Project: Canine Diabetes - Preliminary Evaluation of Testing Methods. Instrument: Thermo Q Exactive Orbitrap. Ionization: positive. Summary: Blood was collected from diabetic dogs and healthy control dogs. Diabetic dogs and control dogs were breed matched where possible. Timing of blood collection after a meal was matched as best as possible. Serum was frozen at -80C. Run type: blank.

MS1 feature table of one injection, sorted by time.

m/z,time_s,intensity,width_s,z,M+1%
371.3572,989,1.2e5,107,-,-
90.5043,990,4.6e5,220,-,-
70.9910,990,1.9e5,2,-,-
385.3449,990,6.7e4,4,-,-
91.0082,990,3.6e5,2,-,-
92.5031,990,3.5e5,12,-,-
81.5204,990,2.9e5,4,-,-
89.0081,991,3.7e5,3,-,-
87.0916,991,1.5e5,1,-,-
84.0575,991,1.1e5,2,-,-
93.5030,991,9.7e4,2,-,-
103.9551,992,1.5e5,62,-,-
211.1322,992,9.6e4,82,-,-
101.0598,992,8.0e4,5,-,-
91.0083,992,3.7e5,2,-,-
113.0705,992,3.2e5,1,-,-
126.1026,992,2.1e5,2,-,-
128.1180,992,1.9e5,1,-,-
70.9909,992,1.8e5,2,-,-
140.0817,992,1.4e5,1,-,-
128.0819,992,1.2e5,2,-,-
112.0865,992,9.2e4,3,-,-
153.1134,992,7.6e4,2,-,-
255.2312,992,6.9e4,4,-,-
103.0864,993,2.3e5,1,-,-
87.0916,993,1.3e5,1,-,-
81.5204,993,2.8e5,2,-,-
93.5030,993,1.0e5,3,-,-
384.3329,993,1.0e5,96,-,-
84.0576,993,9.2e4,2,-,-
92.5031,993,3.0e5,2,-,-
85.0760,994,5.1e5,1,-,-
70.9910,995,1.8e5,5,-,-
91.0084,995,4.4e5,2,-,-
102.0659,996,9.5e4,13,-,-
131.5749,996,7.8e4,17,-,-
131.4954,996,8.3e4,9,-,-
101.0114,996,7.0e4,5,-,-
92.0063,996,1.1e5,5,-,-
392.2865,997,5.4e5,6,-,-
149.0228,997,2.7e5,7,-,-
413.2651,997,4.2e5,6,1,29
91.0084,997,4.0e5,3,-,-
111.9846,997,1.2e5,8,-,-
286.6425,997,1.3e5,5,-,-
131.5723,997,8.8e4,33,-,-
393.2897,998,9.0e4,6,-,-
110.8967,998,9.1e4,2,-,-
279.1583,998,1.1e5,14,-,-
89.0081,998,3.7e5,4,-,-
110.8989,998,9.2e4,1,-,-
285.6446,998,2.9e5,6,2,36
81.5204,999,2.9e5,5,-,-
102.0659,999,1.2e5,4,-,-
358.3668,1000,4.6e5,6,1,24
92.5031,1000,3.3e5,4,-,-
92.0062,1000,1.5e5,2,-,-
91.0083,1000,3.8e5,2,-,-
118.0279,1000,3.2e5,225,-,-
103.0501,1000,3.0e5,337,-,-
114.5181,1000,1.1e5,17,-,-
131.4926,1000,1.1e5,3,-,-
98.9608,1000,8.2e4,30,-,-
368.3380,1000,9.2e4,20,-,-
131.5732,1001,1.0e5,2,-,-
297.9417,1001,8.4e4,22,-,-
91.0083,1001,3.6e5,1,-,-
593.1565,1001,1.4e5,3,1,59
223.0626,1001,2.2e5,3,1,17
371.0997,1001,1.7e5,3,-,-
372.1012,1001,7.6e4,2,-,-
445.1185,1001,1.1e5,4,-,-
110.9890,1002,3.1e5,3,-,-
111.0541,1002,1.5e5,1,-,-
131.4931,1002,1.0e5,2,-,-
83.0401,1002,7.0e4,3,-,-
110.8988,1002,7.0e4,3,-,-
91.0082,1002,3.5e5,1,-,-
111.9861,1002,1.2e5,3,-,-
89.0080,1002,3.9e5,3,-,-
81.5204,1002,3.1e5,2,-,-
70.9910,1002,2.2e5,4,-,-
92.0062,1002,1.4e5,7,-,-
99.0136,1003,9.7e4,8,-,-
90.0083,1003,7.1e4,5,-,-
91.0083,1003,3.9e5,1,-,-
112.0490,1003,1.3e5,4,-,-
131.5729,1003,1.1e5,2,-,-
92.0039,1003,7.2e4,3,-,-
89.0081,1004,3.1e5,2,-,-
92.5031,1004,3.0e5,3,-,-
104.0301,1004,8.3e4,11,-,-
83.0402,1004,6.9e4,2,-,-
91.0082,1004,3.6e5,1,-,-
81.0447,1004,2.2e5,17,-,-
133.0755,1004,7.3e4,2,-,-
131.5733,1005,9.3e4,2,-,-
89.0081,1005,3.7e5,1,-,-
81.5204,1005,3.4e5,3,-,-
84.0575,1005,1.2e5,1,-,-
91.0084,1006,3.8e5,9,-,-
92.5031,1006,3.1e5,4,-,-
110.9887,1006,3.2e5,3,-,-
131.4929,1006,1.2e5,3,-,-
139.5390,1006,7.5e4,2,-,-
111.9860,1006,1.3e5,3,-,-
226.1793,1006,8.6e4,3,-,-
81.0447,1006,2.4e5,3,-,-
717.6191,1007,7.9e4,4,-,-
83.0401,1007,7.7e4,3,-,-
573.4895,1007,6.9e4,5,1,57
93.5030,1007,1.0e5,3,-,-
81.5204,1007,3.3e5,5,-,-
141.5280,1007,2.1e5,52,-,-
777.2305,1007,8.1e4,6,-,-
119.0894,1007,8.1e4,18,-,-
70.9910,1008,2.0e5,3,-,-
99.0136,1008,8.9e4,4,-,-
112.0487,1008,1.2e5,8,-,-
131.5732,1008,1.2e5,5,-,-
92.0061,1008,1.1e5,2,-,-
156.5998,1008,6.8e4,1,-,-
74.0964,1008,3.0e5,16,-,-
130.0608,1008,1.0e5,26,-,-
143.9583,1009,2.8e5,200,-,-
367.3350,1009,2.5e5,105,-,-
325.9363,1009,1.7e5,32,-,-
778.2283,1009,7.8e4,4,-,-
70.9910,1009,1.8e5,1,-,-
162.9065,1009,1.4e5,120,-,-
181.0140,1009,3.5e5,94,-,-
84.0575,1010,1.6e5,2,-,-
122.0270,1010,1.2e5,83,-,-
93.5030,1010,9.9e4,8,-,-
284.3303,1010,8.0e4,8,-,-
716.6175,1010,1.5e5,26,-,-
776.2310,1010,1.1e5,6,-,-
92.0062,1010,1.1e5,2,-,-
185.9824,1010,8.1e4,23,-,-
147.9833,1010,1.5e5,28,-,-
228.2680,1010,1.1e5,20,-,-
629.5156,1010,1.0e5,18,-,-
89.0081,1010,3.7e5,6,-,-
140.9954,1011,3.0e5,206,-,-
111.1425,1011,7.0e4,2,-,-
70.9909,1011,1.8e5,1,-,-
145.9536,1011,1.2e5,97,-,-
130.0973,1011,7.4e4,8,-,-
721.5743,1011,1.4e5,42,-,-
207.1235,1011,7.1e4,17,-,-
92.0063,1012,9.6e4,1,-,-
312.1921,1012,8.5e4,17,-,-
177.1130,1012,1.4e5,35,-,-
125.5294,1012,1.1e5,24,-,-
131.5721,1012,1.3e5,2,-,-
330.2027,1012,1.1e5,24,1,16
582.4576,1012,1.1e5,19,-,-
83.0797,1012,8.8e4,3,-,-
90.0083,1012,7.3e4,2,-,-
143.0812,1012,3.5e5,122,-,-
227.0154,1012,2.1e5,26,-,-
998.2874,1012,1.0e5,18,-,-
130.0348,1012,1.0e5,12,-,-
130.1589,1012,7.6e4,8,-,-
90.9766,1013,2.4e5,91,-,-
182.0221,1013,2.2e5,28,-,-
72.0808,1013,9.2e4,15,-,-
152.0463,1013,2.1e5,14,-,-
81.5203,1013,2.9e5,1,-,-
114.5182,1013,9.4e4,5,-,-
141.1020,1013,7.8e4,11,-,-
138.5410,1013,1.9e5,17,-,-
111.9858,1013,1.3e5,2,-,-
555.4792,1013,1.1e5,18,-,-
83.0400,1013,1.1e5,2,-,-
722.5764,1013,7.1e4,8,-,-
134.5294,1014,4.9e5,26,-,-
89.0080,1014,3.8e5,5,-,-
110.9894,1014,3.3e5,6,-,-
230.1392,1014,1.7e5,34,-,-
123.0488,1014,1.5e5,13,-,-
125.0820,1014,5.3e5,124,-,-
91.0083,1014,3.6e5,2,-,-
71.0604,1014,1.5e5,29,-,-
198.0168,1014,8.6e4,21,-,-
145.9851,1014,3.1e5,28,-,-
187.9833,1014,1.6e5,95,-,-
224.0110,1014,1.4e5,23,-,-
137.1071,1014,1.2e5,11,-,-
212.1177,1014,1.1e5,32,-,-
100.0757,1014,1.1e5,27,-,-
142.5259,1014,1.0e5,4,-,-
219.9753,1014,7.7e4,8,-,-
248.1698,1014,2.4e5,45,-,-
108.0807,1014,1.5e5,12,-,-
111.0661,1014,1.2e5,13,-,-
83.0803,1014,1.1e5,3,-,-
289.1764,1014,8.7e4,22,-,-
115.0862,1014,8.3e4,16,-,-
139.0975,1014,8.2e4,3,-,-
92.5031,1015,2.9e5,2,-,-
103.9550,1015,2.5e5,28,-,-
167.1004,1015,8.2e4,29,-,-
611.1835,1015,1.2e5,11,-,-
100.1120,1015,2.7e5,19,-,-
699.5936,1015,1.5e5,31,-,-
229.0100,1015,1.2e5,21,-,-
92.0063,1015,1.1e5,5,-,-
90.0083,1015,7.5e4,3,-,-
123.0914,1015,3.0e5,35,-,-
144.1130,1015,1.1e5,22,-,-
70.9909,1016,1.9e5,5,-,-
84.0574,1016,1.6e5,2,-,-
133.0754,1016,8.8e4,6,-,-
270.3147,1016,2.8e5,5,1,24
174.9564,1016,1.8e5,106,-,-
94.0650,1016,1.4e5,23,-,-
153.0441,1016,9.3e4,8,-,-
111.0513,1016,2.9e5,6,-,-
105.9533,1016,1.1e5,22,-,-
162.1022,1016,7.4e4,7,-,-
327.9320,1016,7.2e4,14,-,-
141.9830,1016,3.1e5,216,-,-
130.5332,1016,2.5e5,22,-,-
190.9778,1016,1.1e5,25,-,-
114.5182,1016,1.1e5,4,-,-
217.9789,1016,2.4e5,31,-,-
442.4064,1016,1.3e5,19,-,-
188.9780,1017,3.5e5,125,-,-
91.0083,1017,3.3e5,1,-,-
215.9827,1017,3.3e5,26,-,-
81.0447,1017,3.1e5,10,-,-
183.0095,1017,1.4e5,31,-,-
131.5743,1017,1.2e5,4,-,-
80.0494,1017,7.9e4,3,-,-
193.5036,1017,8.3e4,3,-,-
383.3295,1017,3.1e5,110,-,-
999.2864,1017,9.7e4,20,-,-
203.9331,1017,8.6e4,18,-,-
925.2694,1017,1.3e5,15,-,-
851.2483,1017,8.6e4,4,-,-
225.1340,1017,8.6e4,7,-,-
927.2636,1017,6.8e4,7,-,-
91.0082,1018,3.3e5,1,-,-
581.4551,1018,2.6e5,19,-,-
612.1808,1018,7.9e4,16,-,-
88.0756,1018,2.9e5,91,-,-
102.0658,1018,1.9e5,19,-,-
230.0042,1018,1.5e5,23,-,-
112.0498,1018,1.4e5,4,-,-
244.1900,1018,8.1e4,2,-,-
127.1115,1018,6.7e4,2,-,-
171.1488,1018,3.4e5,123,-,-
610.1830,1018,1.9e5,20,-,-
116.1067,1018,9.0e4,19,-,-
91.0084,1018,3.3e5,2,-,-
81.5203,1018,3.3e5,4,-,-
92.5031,1018,3.0e5,5,-,-
84.0575,1018,1.6e5,2,-,-
924.2687,1018,1.4e5,15,-,-
137.0372,1018,9.7e4,10,-,-
135.0313,1018,7.5e4,2,-,-
165.1131,1018,5.6e5,80,-,-
92.0061,1018,1.1e5,3,-,-
93.5030,1018,9.3e4,5,-,-
102.0911,1019,1.4e5,28,-,-
131.0223,1019,7.8e4,3,-,-
206.1395,1019,1.3e5,27,-,-
111.9871,1019,1.1e5,4,-,-
184.0173,1019,8.6e4,20,-,-
110.9902,1019,2.6e5,4,-,-
102.1277,1019,1.7e5,15,-,-
852.2468,1019,7.5e4,3,1,60
74.0964,1019,3.9e5,10,-,-
176.9524,1019,1.2e5,82,-,-
131.4946,1019,1.1e5,4,-,-
185.9891,1020,3.3e5,126,-,-
81.5203,1020,3.2e5,1,-,-
353.2180,1020,1.5e5,22,1,29
123.0488,1020,1.3e5,2,-,-
134.0317,1020,2.2e5,22,-,-
70.9909,1020,1.6e5,2,-,-
776.2306,1020,9.1e4,5,1,74
166.1083,1020,7.8e4,14,-,-
111.0503,1020,3.0e5,1,-,-
131.5721,1020,1.2e5,1,-,-
102.0549,1020,7.9e4,21,-,-
138.1023,1021,5.0e5,4,-,-
154.0975,1021,4.8e5,2,-,-
181.1077,1021,3.3e5,3,1,11
175.0979,1021,3.0e5,1,-,-
97.0523,1021,2.8e5,2,-,-
195.0871,1021,2.7e5,11,-,-
147.0663,1021,2.7e5,3,-,-
119.0814,1021,2.6e5,8,-,-
84.0575,1021,1.7e5,1,-,-
150.1025,1021,1.7e5,3,-,-
86.0600,1021,1.5e5,4,-,-
76.0393,1021,1.3e5,2,-,-
83.0399,1021,1.2e5,3,-,-
75.0553,1021,8.3e4,2,-,-
126.1020,1021,7.7e4,2,-,-
116.0705,1021,7.0e4,20,-,-
165.0771,1021,2.9e5,3,-,-
127.0862,1021,1.9e5,2,-,-
188.0928,1021,1.4e5,3,-,-
125.0942,1021,1.2e5,3,-,-
214.1081,1021,9.7e4,2,-,-
116.0577,1021,6.8e4,1,-,-
101.0429,1021,6.7e4,2,-,-
177.0543,1021,6.6e4,4,-,-
114.0681,1021,3.0e5,3,-,-
139.0739,1021,2.5e5,5,-,-
111.0913,1021,2.2e5,21,-,-
169.0843,1021,2.0e5,3,-,-
90.0549,1021,1.1e5,5,-,-
223.0956,1021,7.0e4,2,-,-
178.0844,1021,3.7e5,3,-,-
83.0798,1021,1.3e5,5,-,-
72.0682,1021,1.2e5,3,-,-
112.0869,1021,1.0e5,3,-,-
279.1581,1021,1.0e5,13,-,-
137.0584,1021,7.9e4,7,-,-
185.1165,1021,6.9e4,2,-,-
189.1131,1022,4.4e5,5,-,-
194.1158,1022,2.5e5,4,-,-
80.0495,1022,2.1e5,4,-,-
141.0658,1022,1.8e5,5,-,-
233.1262,1022,1.3e5,3,-,-
114.0782,1022,1.2e5,2,-,-
171.1008,1022,9.1e4,2,-,-
185.1532,1022,6.8e4,2,-,-
200.0924,1022,4.1e5,4,-,-
191.0921,1022,2.9e5,4,-,-
150.0899,1022,2.0e5,4,-,-
97.0633,1022,1.8e5,4,-,-
135.0666,1022,1.7e5,2,-,-
84.0443,1022,3.5e5,5,-,-
199.1687,1022,2.0e5,8,1,11
112.0502,1022,1.5e5,7,-,-
129.0653,1022,1.3e5,5,-,-
146.0710,1022,1.1e5,5,-,-
119.0604,1022,1.1e5,5,-,-
150.0659,1022,2.2e5,11,-,-
115.0748,1022,1.8e5,7,-,-
161.0943,1022,1.5e5,3,-,-
164.0813,1022,1.0e5,3,-,-
169.1219,1022,7.1e4,3,-,-
143.0700,1022,6.7e4,2,-,-
136.0503,1022,4.3e5,4,-,-
109.0396,1022,2.5e5,6,-,-
164.1057,1022,1.3e5,3,-,-
143.1064,1022,9.4e4,8,-,-
155.1063,1022,8.1e4,15,-,-
215.1160,1023,4.2e5,5,-,-
101.0596,1023,2.1e5,10,-,-
83.0813,1023,9.6e4,2,-,-
109.0631,1023,4.9e5,5,-,-
159.0662,1023,2.7e5,5,-,-
79.0416,1023,1.8e5,5,-,-
81.0266,1023,9.2e4,3,-,-
199.0847,1023,1.4e5,4,-,-
207.1190,1023,8.8e4,2,-,-
230.1351,1023,8.7e4,6,-,-
166.0853,1023,2.9e5,5,-,-
171.1376,1023,8.9e4,3,-,-
118.0495,1023,8.3e4,4,-,-
100.0522,1023,2.3e5,4,-,-
122.0668,1023,1.7e5,8,-,-
183.0635,1023,9.1e4,4,-,-
122.0472,1024,1.9e5,5,-,-
175.0862,1024,1.9e5,4,-,-
173.0818,1024,1.8e5,7,-,-
85.0759,1024,1.4e5,6,-,-
129.0905,1024,1.0e5,9,-,-
137.0818,1024,5.5e5,8,-,-
82.0417,1024,2.3e5,7,-,-
248.1133,1024,1.7e5,6,-,-
150.0976,1024,1.1e5,7,-,-
85.0523,1024,1.0e5,4,-,-
134.0664,1024,5.8e5,6,-,-
115.0499,1024,2.5e5,7,-,-
225.0975,1025,1.7e5,7,-,-
137.0942,1025,2.2e5,11,-,-
123.1168,1025,1.5e5,4,-,-
106.0399,1025,1.1e5,7,-,-
106.0525,1025,1.9e5,6,-,-
134.0601,1025,1.0e5,5,-,-
168.0891,1025,1.4e5,6,-,-
110.0748,1025,7.1e4,6,-,-
177.1020,1026,2.3e5,6,-,-
125.0584,1026,7.5e4,2,-,-
127.0692,1026,2.8e5,6,-,-
97.0396,1026,2.0e5,8,-,-
113.0600,1026,1.4e5,5,-,-
121.0589,1026,4.2e5,12,-,-
166.0608,1026,2.2e5,5,-,-
180.0890,1026,2.0e5,7,-,-
148.0819,1026,1.5e5,5,-,-
108.0993,1026,1.0e5,4,-,-
